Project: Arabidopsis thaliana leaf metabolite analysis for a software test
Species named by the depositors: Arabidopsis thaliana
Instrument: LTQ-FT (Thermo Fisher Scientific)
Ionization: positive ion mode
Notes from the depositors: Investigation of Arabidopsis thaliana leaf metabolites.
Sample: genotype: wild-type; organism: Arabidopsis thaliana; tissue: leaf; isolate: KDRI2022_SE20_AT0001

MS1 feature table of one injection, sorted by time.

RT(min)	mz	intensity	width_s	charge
33.65	886.480	2.1e4	9	-
33.68	677.362	5.0e4	11	1
33.68	659.364	4.8e4	11	1
33.68	236.184	4.2e4	13	-
33.68	699.343	4.1e4	11	1
33.68	358.165	2.9e4	9	-
33.68	515.322	1.9e4	11	-
33.68	851.443	1.6e4	11	-
33.72	266.233	6.6e4	17	-
33.72	1119.727	3.5e4	163	1
33.72	845.491	1.6e4	32	-
33.72	699.322	1.6e4	13	-
33.76	999.554	8.9e4	12	1
33.76	1016.555	7.4e4	12	1
33.76	1021.537	5.9e4	12	1
33.76	1016.508	3.4e4	12	1
33.76	999.530	2.9e4	9	-
33.76	999.484	1.9e4	7	-
33.80	1021.511	2.0e4	9	-
33.80	540.947	1.4e4	94	-
33.88	928.356	1.9e4	9	-
33.91	470.357	2.0e4	68	-
33.95	677.351	1.9e4	19	-
33.95	267.236	1.7e4	16	-
33.99	844.506	1.0e5	28	1
33.99	827.480	5.1e4	14	1
33.99	849.462	3.7e4	14	1
33.99	249.206	3.1e4	21	-
33.99	672.396	2.9e4	16	-
33.99	637.359	2.7e4	19	1
33.99	844.488	2.2e4	30	-
33.99	858.486	1.9e4	23	1
33.99	844.457	1.5e4	30	-
33.99	831.452	1.3e4	12	-
34.03	826.495	3.2e4	16	1
34.03	271.188	3.2e4	19	-
34.03	930.447	2.2e4	23	-
34.03	841.458	1.6e4	12	-
34.03	607.265	1.3e4	32	-
34.07	999.554	8.8e4	12	1
